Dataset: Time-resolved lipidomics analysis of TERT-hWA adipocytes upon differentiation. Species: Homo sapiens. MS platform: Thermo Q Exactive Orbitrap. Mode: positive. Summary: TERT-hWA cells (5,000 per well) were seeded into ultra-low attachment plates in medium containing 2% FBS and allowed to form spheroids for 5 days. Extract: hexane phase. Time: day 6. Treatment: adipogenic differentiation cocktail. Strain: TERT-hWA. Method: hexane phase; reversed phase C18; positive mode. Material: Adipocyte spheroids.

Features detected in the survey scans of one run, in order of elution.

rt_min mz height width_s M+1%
29.14 701.2557 5.1e4 63 -
29.14 601.4723 5.0e4 61 -
29.14 736.5439 4.8e4 56 -
29.14 385.1836 4.4e4 53 -
29.18 468.8725 5.7e4 64 -
29.18 371.8852 4.5e4 53 -
29.18 356.3891 4.2e4 26 -
29.18 551.5148 4.2e4 37 -
29.23 252.1810 6.0e4 722 -
29.23 374.3270 5.2e4 69 -
29.23 548.8767 5.1e4 27 -
29.23 761.2226 4.6e4 29 -
29.23 456.2305 4.5e4 29 -
29.27 279.1798 1.1e5 1087 -
29.27 287.9618 8.3e4 445 -
29.27 278.2694 5.6e4 90 -
29.32 299.1470 1.4e5 606 -
29.32 524.8348 6.0e4 413 -
29.32 773.2759 5.4e4 111 -
29.32 304.3003 5.4e4 190 -
29.32 538.1454 4.8e4 19 -
29.36 338.3421 5.2e4 45 -
29.36 355.2819 5.1e4 26 -
29.36 493.8943 4.8e4 13 -
29.36 290.1601 4.6e4 13 -
29.36 410.9401 4.1e4 32 -
29.40 332.0059 7.8e4 418 -
29.40 371.1016 4.9e4 79 -
29.45 251.2006 1.4e5 800 -
29.45 311.1844 5.8e4 193 -
29.49 485.3601 5.0e4 45 -
29.49 497.8317 4.9e4 55 -
29.54 388.2548 7.6e4 746 -
29.54 315.1500 5.7e4 185 -
29.54 702.5374 4.6e4 93 -
29.54 259.2055 4.4e4 34 -
29.54 252.0509 4.3e4 66 -
29.54 386.2830 4.0e4 16 -
29.58 364.3425 1.9e5 1304 -
29.58 266.8500 5.5e4 37 -
29.58 368.4255 5.2e4 37 -
29.58 257.1750 5.0e4 175 -
29.58 290.9525 4.3e4 16 -
29.63 570.4586 2.4e5 1232 -
29.63 552.1977 1.0e5 948 -
29.63 326.2542 8.1e4 1186 -
29.63 324.2384 4.0e4 21 -
29.67 330.0089 2.2e5 735 -
29.67 577.5397 4.4e4 21 -
29.67 287.1476 4.3e4 34 -
29.67 279.1435 4.3e4 50 -
29.71 295.2634 4.6e4 58 -
29.76 291.1946 4.7e4 24 -
29.76 362.2163 4.4e4 37 -
29.76 284.2225 4.2e4 26 -
29.80 252.9976 1.2e5 668 -
29.80 402.8249 1.0e5 719 -
29.80 495.8347 9.2e4 711 -
29.80 293.2098 6.5e4 673 -
29.80 454.2936 5.0e4 90 -
29.80 369.1892 4.9e4 103 -
29.84 469.3936 8.9e4 951 -
29.84 377.3268 6.9e4 848 -
29.84 434.7809 6.5e4 172 -
29.84 429.3198 4.7e4 16 -
29.84 588.5531 4.1e4 24 -
29.84 307.2251 4.1e4 26 -
29.89 314.1963 1.4e5 889 -
29.89 344.2280 1.0e5 1058 -
29.89 255.1959 9.4e4 881 -
29.89 357.9194 7.9e4 418 -
29.93 330.9003 1.9e5 439 -
29.93 497.3981 7.4e4 373 -
29.93 366.2530 4.9e4 32 -
29.93 538.1454 4.5e4 21 -
29.93 305.1726 4.5e4 16 -
29.98 332.9994 7.9e4 511 -
29.98 458.8445 5.1e4 69 -
29.98 470.3336 4.7e4 32 -
29.98 464.2929 4.0e4 16 -
30.02 285.2427 7.6e4 713 -
30.02 332.8973 7.0e4 421 -
30.02 309.1314 5.4e4 26 -
30.02 279.1944 4.5e4 79 -
30.02 257.2115 4.3e4 24 -
30.06 441.7887 9.8e4 392 -
30.06 339.1419 6.1e4 320 -
30.06 385.1838 5.1e4 29 -
30.06 363.3110 4.8e4 69 -
30.11 478.1790 7.9e4 603 -
30.11 498.4008 5.7e4 310 -
30.11 402.3583 5.1e4 143 -
30.11 519.3608 4.9e4 58 -
30.15 274.8817 1.2e5 724 -
30.15 386.2827 5.1e4 24 -
30.15 430.3899 3.7e4 32 -
30.20 555.4666 7.7e4 212 -
30.20 429.8441 6.8e4 525 -
30.20 297.1689 5.5e4 331 -
30.20 601.4725 4.5e4 29 -
